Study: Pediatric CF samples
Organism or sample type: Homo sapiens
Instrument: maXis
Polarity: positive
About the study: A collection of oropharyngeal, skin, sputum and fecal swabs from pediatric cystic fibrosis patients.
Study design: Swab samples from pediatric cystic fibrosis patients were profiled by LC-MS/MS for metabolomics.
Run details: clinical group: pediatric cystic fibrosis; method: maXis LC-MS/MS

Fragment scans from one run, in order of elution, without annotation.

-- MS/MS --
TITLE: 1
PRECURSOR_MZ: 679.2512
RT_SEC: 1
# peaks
337.1029 | 46
338.1053 | 7
365.1348 | 100
366.1416 | 15
367.1406 | 4

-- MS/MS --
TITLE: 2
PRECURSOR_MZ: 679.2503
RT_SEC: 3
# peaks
337.1031 | 40
338.1067 | 10
339.1080 | 3
365.1349 | 100
366.1379 | 16

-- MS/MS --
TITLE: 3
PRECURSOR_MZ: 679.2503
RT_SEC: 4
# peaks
243.0966 | 5
337.1034 | 36
338.1035 | 7
365.1336 | 100
366.1393 | 15

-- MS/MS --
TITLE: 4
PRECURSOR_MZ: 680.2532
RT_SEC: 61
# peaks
337.1018 | 51
338.1078 | 8
365.1340 | 100
366.1370 | 24

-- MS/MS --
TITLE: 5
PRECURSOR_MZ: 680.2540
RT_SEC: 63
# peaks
337.1029 | 50
338.1072 | 9
365.1345 | 100
366.1365 | 27
367.1432 | 6

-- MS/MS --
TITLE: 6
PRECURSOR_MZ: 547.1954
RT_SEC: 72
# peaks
217.0985 | 4
233.0765 | 11
233.1155 | 3
234.0738 | 3
337.1038 | 100
338.1049 | 21
386.8819 | 3
417.9046 | 3

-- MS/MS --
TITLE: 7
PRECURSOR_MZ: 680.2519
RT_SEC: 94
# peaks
337.1017 | 45
338.1044 | 14
365.1351 | 100
366.1373 | 18

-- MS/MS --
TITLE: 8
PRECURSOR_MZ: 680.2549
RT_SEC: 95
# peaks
337.1017 | 54
338.1072 | 10
365.1342 | 100
366.1371 | 25
367.1368 | 5

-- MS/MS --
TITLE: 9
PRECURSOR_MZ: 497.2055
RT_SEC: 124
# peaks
95.0084 | 9
149.0562 | 14
185.0731 | 8
186.0797 | 7
254.9300 | 7
265.0988 | 8
308.8678 | 8
308.9502 | 9
314.8484 | 8
318.8257 | 7
337.1020 | 100
338.1126 | 30
339.1186 | 10
352.9889 | 6
362.8571 | 7
365.1396 | 7
377.3200 | 7
432.7666 | 5
438.8755 | 8

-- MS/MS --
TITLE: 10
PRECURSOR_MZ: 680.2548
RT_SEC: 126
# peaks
337.1049 | 51
338.1030 | 11
365.1347 | 100
366.1365 | 30
367.1382 | 5

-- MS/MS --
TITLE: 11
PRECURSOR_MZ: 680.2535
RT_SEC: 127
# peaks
337.1032 | 46
338.1052 | 10
365.1339 | 100
366.1369 | 20

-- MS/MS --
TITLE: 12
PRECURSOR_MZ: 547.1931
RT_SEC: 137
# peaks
149.0558 | 5
183.0941 | 6
233.0738 | 13
337.0274 | 4
337.1028 | 100
338.1096 | 22
339.1188 | 5
340.9743 | 4
352.0107 | 4
390.0479 | 4
407.0526 | 8
428.1056 | 5
443.8909 | 3
517.8887 | 4
528.9339 | 3

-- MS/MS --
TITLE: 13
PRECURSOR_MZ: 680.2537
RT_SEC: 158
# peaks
337.1033 | 51
338.1049 | 13
365.1339 | 100
366.1376 | 18

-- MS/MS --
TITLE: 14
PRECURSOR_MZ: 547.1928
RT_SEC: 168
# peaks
137.0543 | 4
149.0577 | 4
233.0786 | 18
277.1299 | 3
337.1031 | 100
337.1698 | 5
338.1051 | 17
338.2237 | 4
339.1072 | 8

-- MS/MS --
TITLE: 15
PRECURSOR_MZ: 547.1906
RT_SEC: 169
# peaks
131.0036 | 3
159.0399 | 5
187.0458 | 3
199.0362 | 5
233.0818 | 17
260.9144 | 3
273.0467 | 4
281.1320 | 4
314.0998 | 3
337.1036 | 100
338.1014 | 22
352.9124 | 4
356.8105 | 4
365.1184 | 3
385.0326 | 4
398.8331 | 4
410.0946 | 5
414.9820 | 3
420.9729 | 7
440.0836 | 4
517.1609 | 3
518.9067 | 4

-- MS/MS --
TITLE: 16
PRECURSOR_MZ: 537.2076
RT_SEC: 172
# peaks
105.0295 | 3
149.0568 | 3
167.0681 | 6
173.0724 | 4
195.1086 | 4
198.0579 | 4
223.0868 | 4
225.0641 | 4
225.1045 | 16
233.0618 | 4
237.1335 | 8
242.0839 | 3
301.1003 | 5
337.1010 | 100
337.1552 | 4
338.1010 | 18
339.1082 | 5
339.1713 | 4
344.9091 | 4
365.1312 | 8
367.0752 | 3
394.0772 | 4
404.9946 | 7
435.1417 | 5
437.5108 | 5
485.0237 | 3
521.2362 | 3
535.1799 | 3

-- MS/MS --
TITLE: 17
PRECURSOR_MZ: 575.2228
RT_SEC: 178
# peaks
105.0412 | 6
149.0577 | 7
161.9954 | 9
164.9180 | 7
181.0492 | 7
210.0574 | 7
225.1038 | 11
233.0761 | 9
249.0411 | 6
259.1164 | 7
261.1082 | 28
262.9854 | 8
276.9523 | 8
291.0855 | 7
294.9057 | 7
301.0152 | 7
306.9824 | 11
314.0168 | 10
315.1012 | 8
337.0255 | 11
337.0536 | 14
337.1016 | 94
338.1065 | 42
339.1206 | 7
365.1352 | 100
366.1312 | 13
367.1344 | 18
555.2819 | 6

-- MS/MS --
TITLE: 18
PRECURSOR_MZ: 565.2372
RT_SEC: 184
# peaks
158.9903 | 4
251.1225 | 100
252.1256 | 25
252.9560 | 3
269.1242 | 3
319.0757 | 4
337.1020 | 18
338.1100 | 6
365.1362 | 7
366.1389 | 4
403.0872 | 6
517.1251 | 4

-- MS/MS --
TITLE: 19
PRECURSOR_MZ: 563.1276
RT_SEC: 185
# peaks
85.0264 | 6
106.0321 | 5
158.9927 | 8
178.9946 | 6
211.1282 | 6
217.0867 | 6
219.0121 | 10
233.0777 | 9
251.1221 | 100
252.1284 | 11
255.0203 | 7
313.0572 | 7
327.1509 | 7
328.9972 | 7
330.0424 | 7
337.0988 | 22
338.1107 | 10
339.9186 | 6
345.2240 | 6
361.0206 | 5
363.0194 | 5
365.1318 | 25
366.1377 | 6
367.0885 | 6
407.0626 | 8
450.2527 | 6
457.4477 | 6
535.1212 | 5

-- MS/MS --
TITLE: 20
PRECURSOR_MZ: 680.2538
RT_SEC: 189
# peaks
337.1022 | 53
338.1058 | 11
365.1338 | 100
366.1380 | 26

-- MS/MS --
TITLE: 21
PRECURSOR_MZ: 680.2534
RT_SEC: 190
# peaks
337.1020 | 49
338.1071 | 9
365.1335 | 100
366.1363 | 19

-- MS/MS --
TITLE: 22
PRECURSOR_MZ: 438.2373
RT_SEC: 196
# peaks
91.0489 | 46
103.0382 | 63
140.0430 | 43
149.0424 | 42
151.1105 | 55
160.9874 | 35
164.9213 | 33
165.0888 | 39
175.0364 | 48
183.0643 | 40
207.1003 | 35
212.0465 | 41
212.9949 | 35
226.1068 | 34
233.0722 | 37
255.0599 | 41
259.0131 | 44
288.0811 | 43
293.1352 | 38
295.1486 | 38
305.0894 | 33
308.1725 | 36
373.2159 | 45
382.1892 | 33
404.9975 | 41
410.0837 | 45
418.2283 | 35
438.2335 | 100

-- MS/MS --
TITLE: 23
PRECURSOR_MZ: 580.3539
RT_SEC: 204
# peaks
131.0640 | 8
137.0187 | 5
146.0146 | 4
149.0536 | 7
163.0225 | 6
167.0794 | 7
202.1104 | 5
205.0808 | 4
207.0998 | 4
233.0341 | 5
243.0890 | 5
249.0667 | 5
251.9197 | 4
256.0809 | 5
265.1403 | 30
266.1471 | 5
267.1547 | 29
301.0780 | 4
322.0326 | 5
335.1566 | 4
337.1032 | 100
338.1041 | 16
339.1170 | 7
365.1332 | 21
423.0946 | 4
441.0679 | 6
442.4762 | 5
525.2977 | 4

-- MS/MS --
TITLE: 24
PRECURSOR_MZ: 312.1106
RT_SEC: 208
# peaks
105.0298 | 52
115.0517 | 4
123.0772 | 6
135.0753 | 4
143.0161 | 13
149.0551 | 100
161.0258 | 5
165.0198 | 3
167.0659 | 6
174.9871 | 3
177.0331 | 5
178.0407 | 3
182.0497 | 4
197.0077 | 7
205.0735 | 4
218.0958 | 4
230.0638 | 3
233.0836 | 5
238.0598 | 4
249.1094 | 6
255.0806 | 6
266.0539 | 4

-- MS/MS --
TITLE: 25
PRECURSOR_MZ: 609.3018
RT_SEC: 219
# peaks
160.0417 | 4
265.1399 | 3
267.1530 | 100
268.1571 | 12
293.1339 | 10
337.1031 | 13
365.1328 | 24
366.1357 | 5

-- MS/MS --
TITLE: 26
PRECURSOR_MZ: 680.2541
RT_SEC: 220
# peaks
337.1029 | 41
338.1066 | 8
365.1344 | 100
366.1368 | 22

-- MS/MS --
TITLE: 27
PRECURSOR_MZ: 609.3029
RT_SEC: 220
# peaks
267.1536 | 100
268.1559 | 18
283.1141 | 3
293.1307 | 23
294.1402 | 4
295.1557 | 7
307.1565 | 3
337.0996 | 17
338.1066 | 4
365.1354 | 21
366.1377 | 13
371.0674 | 3
607.1900 | 5

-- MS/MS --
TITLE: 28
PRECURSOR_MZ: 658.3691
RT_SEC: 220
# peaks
105.0321 | 16
169.0473 | 13
197.1163 | 9
205.0372 | 11
238.0817 | 9
260.0479 | 11
303.1956 | 9
307.0731 | 13
312.0795 | 13
337.1019 | 35
339.1905 | 13
341.1846 | 11
342.1401 | 10
356.1073 | 12
382.0912 | 12
385.9797 | 10
411.0235 | 10
421.0254 | 13
437.1366 | 15
487.5481 | 10
489.0760 | 10
502.1584 | 9
523.1420 | 20
547.2042 | 11
553.1251 | 9
622.4978 | 9
655.1917 | 10
658.3665 | 100

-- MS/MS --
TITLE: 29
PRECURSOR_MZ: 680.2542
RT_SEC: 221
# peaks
337.1033 | 50
338.1059 | 9
365.1344 | 100
366.1382 | 17

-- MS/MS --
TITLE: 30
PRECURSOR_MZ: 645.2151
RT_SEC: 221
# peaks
149.0561 | 100
150.0619 | 26
181.0449 | 71
225.9482 | 6
240.1732 | 6
267.1523 | 6
283.1496 | 9
291.1477 | 7
293.1751 | 8
315.1225 | 9
316.1257 | 11
320.0966 | 8
331.1432 | 6
332.1398 | 6
333.0044 | 8
336.8524 | 6
337.1037 | 36
359.0590 | 8
365.1306 | 7
367.0910 | 7
382.2118 | 6
390.9917 | 6
399.0137 | 7
443.0103 | 6
455.0478 | 8
458.0673 | 8
465.1009 | 6
506.1335 | 6

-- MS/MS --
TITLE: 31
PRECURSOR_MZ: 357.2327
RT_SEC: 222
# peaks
105.0303 | 67
115.0687 | 8
124.0775 | 11
127.0268 | 11
133.0815 | 28
149.0211 | 32
149.0553 | 15
151.0574 | 9
163.0147 | 9
163.0724 | 100
164.0689 | 8
175.0943 | 9
176.9985 | 10
177.1114 | 18
178.9953 | 9
189.0174 | 8
209.1528 | 11
214.1052 | 8
215.0231 | 18
220.0235 | 8
225.0571 | 10
253.0538 | 9
256.0580 | 13
291.0319 | 8
300.1594 | 8
337.6673 | 8
355.2161 | 12
355.2800 | 28

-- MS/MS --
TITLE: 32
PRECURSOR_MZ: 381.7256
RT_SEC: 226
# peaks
109.0207 | 29
131.0641 | 34
133.0818 | 100
137.0226 | 20
149.0612 | 31
160.9879 | 27
177.1112 | 46
215.0158 | 33
216.0728 | 31
216.9137 | 20
221.1356 | 29
222.0639 | 20
225.0599 | 24
240.1076 | 24
251.0764 | 23
259.0788 | 20
262.1249 | 34
279.1087 | 20
280.1498 | 20
284.1365 | 26
285.0552 | 20
286.1283 | 27
297.0927 | 21
321.1246 | 23
333.2445 | 20
337.1709 | 28
359.1762 | 20
361.1889 | 22

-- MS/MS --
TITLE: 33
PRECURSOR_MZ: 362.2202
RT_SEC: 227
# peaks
98.0653 | 3
103.0684 | 3
105.0293 | 78
105.0649 | 4
105.0926 | 5
106.0324 | 4
119.0767 | 4
128.9640 | 3
133.0787 | 3
135.0746 | 3
149.0590 | 4
152.9785 | 3
159.1093 | 3
161.0043 | 4
163.0714 | 100
164.0739 | 11
189.1023 | 3
190.9553 | 3
198.0567 | 3
209.0436 | 3
242.9845 | 4
250.0599 | 4
256.0699 | 3
306.0933 | 3
313.0378 | 4
345.1320 | 4
345.1737 | 3

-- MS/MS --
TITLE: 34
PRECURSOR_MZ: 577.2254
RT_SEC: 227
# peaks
122.0988 | 4
183.0616 | 3
204.8871 | 4
233.0783 | 5
261.0717 | 5
261.1036 | 17
262.0819 | 4
262.1150 | 5
263.1199 | 4
265.1390 | 100
266.1417 | 10
266.2784 | 3
267.1154 | 3
267.1543 | 6
282.1092 | 3
307.1573 | 3
318.0137 | 3
337.1037 | 55
337.1610 | 4
337.9223 | 4
338.1117 | 11
339.1237 | 6
345.0568 | 3
353.1025 | 4
359.0635 | 3
365.1302 | 52
366.1420 | 7
577.2222 | 41

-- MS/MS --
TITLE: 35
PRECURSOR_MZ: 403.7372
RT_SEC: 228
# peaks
89.0587 | 29
107.0837 | 15
131.0663 | 14
133.0813 | 100
146.0897 | 18
155.0987 | 15
163.0727 | 33
181.0374 | 17
203.0531 | 16
207.0386 | 14
217.1028 | 23
219.0298 | 16
229.0802 | 14
239.1488 | 15
255.0507 | 16
258.0558 | 14
273.1073 | 15
276.0676 | 15
284.1704 | 17
286.1596 | 15
288.0802 | 18
303.0812 | 17
318.0719 | 16
329.0870 | 17
344.9837 | 15
345.1358 | 21
365.1385 | 23
391.1977 | 16

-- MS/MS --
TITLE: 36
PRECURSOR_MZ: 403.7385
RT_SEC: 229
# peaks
89.0523 | 15
117.0888 | 16
133.0830 | 100
163.0717 | 38
167.0704 | 16
175.0817 | 15
177.1048 | 58
179.0706 | 26
183.0721 | 39
204.0837 | 16
209.1030 | 18
217.0414 | 22
218.1004 | 31
221.1407 | 35
227.1187 | 14
229.0369 | 15
240.0983 | 14
248.0823 | 19
251.0764 | 21
261.1063 | 25
264.0739 | 16
276.0736 | 19
279.0955 | 18
283.1803 | 28
295.0594 | 15
331.1690 | 18
337.1081 | 19
375.1933 | 15

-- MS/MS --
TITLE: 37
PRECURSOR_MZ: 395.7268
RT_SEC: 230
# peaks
105.0279 | 66
107.0463 | 66
133.0791 | 62
135.0418 | 81
163.0149 | 68
193.1348 | 68
197.0968 | 55
198.0091 | 55
217.0676 | 72
248.0606 | 100
248.9027 | 58
249.0948 | 67
254.0320 | 80
261.1433 | 80
262.1243 | 64
275.0964 | 83
277.9663 | 68
282.0782 | 64
283.0620 | 72
287.0619 | 61
293.1239 | 56
304.8812 | 78
325.0907 | 74
337.4103 | 59
338.9662 | 57
379.2103 | 57
393.2167 | 74
394.1934 | 70

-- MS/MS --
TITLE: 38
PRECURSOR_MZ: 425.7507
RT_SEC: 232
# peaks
89.0556 | 37
119.0816 | 11
133.0834 | 59
135.0959 | 15
146.0885 | 20
157.0814 | 15
163.0731 | 33
166.0850 | 24
167.0673 | 40
168.0727 | 18
169.0387 | 12
177.1092 | 100
180.9854 | 29
185.0421 | 11
187.0715 | 11
191.0668 | 15
193.0847 | 18
209.0729 | 11
211.1133 | 11
221.1327 | 35
249.0793 | 11
266.0571 | 12
283.1690 | 12
283.9589 | 12
307.0774 | 11
313.2141 | 13
331.2122 | 11
419.2214 | 17

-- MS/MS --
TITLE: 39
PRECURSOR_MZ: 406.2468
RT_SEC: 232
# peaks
123.0376 | 6
131.0703 | 12
133.0819 | 13
145.0593 | 9
145.0917 | 8
163.0695 | 6
164.0417 | 7
177.1072 | 6
181.0417 | 6
195.0211 | 8
205.0089 | 6
205.1233 | 7
215.0194 | 10
225.0500 | 8
225.1061 | 7
225.1448 | 14
253.1790 | 6
272.1482 | 100
273.1516 | 13
279.1479 | 6
283.1815 | 7
285.0707 | 7
291.1386 | 6
309.1492 | 6
347.0855 | 7
349.1298 | 6
403.3081 | 7
406.2414 | 9

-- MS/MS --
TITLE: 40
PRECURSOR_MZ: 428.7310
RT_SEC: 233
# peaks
105.0308 | 27
123.0740 | 22
127.0311 | 25
133.0844 | 40
134.0829 | 28
172.1260 | 24
177.1105 | 62
199.1063 | 21
211.0978 | 22
220.9761 | 29
225.1389 | 21
229.1035 | 24
239.1208 | 21
245.0626 | 21
245.9007 | 23
247.1017 | 27
253.0509 | 31
259.0832 | 21
293.0433 | 24
310.1460 | 22
329.1772 | 24
335.0999 | 26
344.7806 | 20
412.1752 | 34
417.7964 | 23
426.2348 | 24
427.1594 | 21
428.7255 | 100

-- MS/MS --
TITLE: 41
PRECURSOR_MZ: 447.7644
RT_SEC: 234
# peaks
89.0556 | 70
102.0614 | 37
133.0821 | 71
144.0773 | 40
177.1083 | 100
211.0888 | 33
218.0961 | 32
221.1399 | 59
237.1419 | 29
245.0738 | 36
251.0762 | 29
261.1056 | 31
263.1300 | 33
278.1579 | 30
280.1618 | 28
283.1648 | 31
284.0428 | 32
306.1426 | 33
309.1513 | 30
330.1060 | 31
337.1078 | 32
389.1620 | 30
407.0583 | 39
408.0694 | 38
416.7156 | 31
445.1891 | 32
445.2326 | 41
445.3118 | 49

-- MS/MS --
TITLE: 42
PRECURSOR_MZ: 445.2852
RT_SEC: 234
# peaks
89.0531 | 15
133.0826 | 100
157.0818 | 8
166.0869 | 9
168.0997 | 9
177.1100 | 33
199.1364 | 8
201.0514 | 8
205.0802 | 10
221.1375 | 18
227.1059 | 8
232.1266 | 8
233.0762 | 14
239.1436 | 9
243.1526 | 8
246.0684 | 9
247.1046 | 10
254.1400 | 9
261.1117 | 12
263.0782 | 9
281.0886 | 10
283.1754 | 22
285.1093 | 11
319.0491 | 8
337.1046 | 10
389.1647 | 11
407.0570 | 14
408.0828 | 10

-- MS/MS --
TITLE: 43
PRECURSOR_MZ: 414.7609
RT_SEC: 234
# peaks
89.0592 | 6
133.0874 | 11
181.0449 | 11
189.0162 | 6
191.0188 | 5
211.0915 | 7
219.1311 | 7
233.0765 | 7
245.0326 | 6
245.0623 | 39
245.1763 | 6
246.0701 | 5
247.1026 | 6
251.0744 | 7
255.1320 | 6
263.0779 | 100
264.0801 | 34
267.0660 | 11
267.0944 | 6
277.0842 | 6
283.1162 | 5
287.1483 | 5
313.2022 | 6
335.0249 | 6
339.2204 | 6
340.1724 | 7
378.3835 | 6
395.1769 | 6

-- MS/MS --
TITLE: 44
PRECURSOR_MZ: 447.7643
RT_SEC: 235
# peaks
89.0540 | 30
99.0403 | 12
111.0663 | 22
133.0814 | 100
134.0846 | 11
144.0713 | 11
148.0546 | 11
155.0525 | 9
166.0846 | 22
175.0762 | 15
177.1095 | 47
178.1118 | 19
185.1611 | 9
195.1240 | 9
203.1047 | 9
219.0621 | 9
221.1360 | 20
227.0548 | 12
233.0836 | 14
261.1085 | 28
263.0756 | 15
283.1752 | 32
284.1374 | 11
285.1677 | 9
331.1603 | 11
367.0823 | 10
389.1805 | 12
425.2216 | 9

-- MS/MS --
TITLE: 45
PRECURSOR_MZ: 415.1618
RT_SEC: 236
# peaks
146.0355 | 7
149.0556 | 8
176.0283 | 7
189.0417 | 6
191.0608 | 8
197.0102 | 7
201.0422 | 9
201.0780 | 5
207.1016 | 6
209.0442 | 30
213.0361 | 6
227.0558 | 47
233.0776 | 10
233.1104 | 10
237.0976 | 7
243.0310 | 6
245.0679 | 100
246.0653 | 11
247.0990 | 6
263.0758 | 51
263.2120 | 6
264.0864 | 14
280.0247 | 6
281.0944 | 6
297.1018 | 6
304.0089 | 5
350.9196 | 6
352.0833 | 6

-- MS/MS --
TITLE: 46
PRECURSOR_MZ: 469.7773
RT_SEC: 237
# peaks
89.0544 | 41
102.0501 | 7
102.0636 | 8
117.0854 | 7
131.0736 | 7
133.0818 | 100
177.1100 | 57
202.1090 | 7
221.1353 | 43
240.0996 | 7
243.0896 | 9
247.0110 | 7
254.0787 | 9
257.0902 | 7
261.1337 | 9
267.1570 | 12
283.1696 | 27
288.1506 | 8
309.1833 | 11
323.0549 | 8
337.1106 | 7
344.1045 | 8
354.2128 | 7
391.1719 | 9
403.1659 | 9
412.1178 | 8
434.1383 | 7
460.2421 | 7

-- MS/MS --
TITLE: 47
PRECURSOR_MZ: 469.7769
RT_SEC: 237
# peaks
87.0401 | 24
89.0533 | 24
89.0704 | 13
93.0326 | 10
102.0640 | 12
124.0748 | 11
133.0815 | 100
134.0832 | 13
144.0714 | 17
177.1085 | 57
188.0854 | 10
199.0977 | 9
210.1102 | 18
218.0950 | 9
221.1376 | 35
237.9956 | 9
239.1460 | 25
249.1114 | 9
262.1234 | 9
263.1303 | 12
281.0028 | 11
283.1740 | 39
309.1868 | 16
331.1719 | 9
353.0904 | 9
447.2195 | 9
447.2456 | 15
461.2734 | 9

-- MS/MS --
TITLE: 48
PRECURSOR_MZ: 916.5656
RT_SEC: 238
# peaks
133.0822 | 77
175.0937 | 45
177.1047 | 77
195.1130 | 46
205.0497 | 76
273.1568 | 63
325.1685 | 100
331.1152 | 43
430.2468 | 67
455.3165 | 43
530.2927 | 54
540.9980 | 56
549.1831 | 52
553.1602 | 43
559.3321 | 42
599.1422 | 53
619.1190 | 55
627.8100 | 46
650.9790 | 42
668.8336 | 43
683.8967 | 57
705.1821 | 62
733.3844 | 49
743.9507 | 53
830.5924 | 57
870.2758 | 50
899.5473 | 81
900.5361 | 43

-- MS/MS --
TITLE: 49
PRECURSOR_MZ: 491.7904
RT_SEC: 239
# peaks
89.0530 | 24
95.0460 | 10
133.0836 | 100
134.0858 | 14
142.9376 | 7
144.0730 | 11
146.0932 | 7
166.0845 | 14
175.0878 | 16
177.1089 | 85
195.1194 | 13
197.0146 | 7
210.1189 | 7
221.1338 | 32
224.1565 | 7
239.1450 | 11
240.1105 | 9
242.1011 | 9
275.0847 | 9
280.0031 | 8
283.1758 | 22
331.1683 | 9
337.1014 | 19
343.1171 | 7
386.0386 | 9
391.2000 | 9
407.0556 | 9
460.2642 | 7

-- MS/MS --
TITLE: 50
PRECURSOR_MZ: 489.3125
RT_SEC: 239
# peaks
80.0463 | 8
89.0548 | 36
131.0726 | 7
133.0816 | 100
155.0686 | 8
155.0945 | 12
166.0932 | 7
177.1088 | 79
188.1002 | 10
221.1354 | 38
233.0733 | 15
235.0977 | 7
239.1439 | 9
243.1502 | 8
262.1182 | 8
265.1521 | 8
283.1736 | 23
327.1910 | 9
331.2180 | 8
337.1054 | 13
371.2364 | 9
385.0282 | 7
390.1447 | 8
392.1826 | 7
471.7539 | 9
473.2070 | 7
482.5323 | 7
487.2597 | 8

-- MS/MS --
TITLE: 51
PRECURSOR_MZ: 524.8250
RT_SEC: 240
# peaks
133.0815 | 18
175.0222 | 5
177.1052 | 18
181.0461 | 100
182.0514 | 12
185.0790 | 21
199.0608 | 11
232.1181 | 6
242.1050 | 7
262.0639 | 6
278.0874 | 6
281.1333 | 6
283.1757 | 6
293.0921 | 5
298.1708 | 6
311.1776 | 5
325.0914 | 12
326.0926 | 9
337.1026 | 11
343.0937 | 11
349.1331 | 5
366.0421 | 7
431.1509 | 6
480.2404 | 7
491.2577 | 17
502.2479 | 13
522.7619 | 6
523.2608 | 6
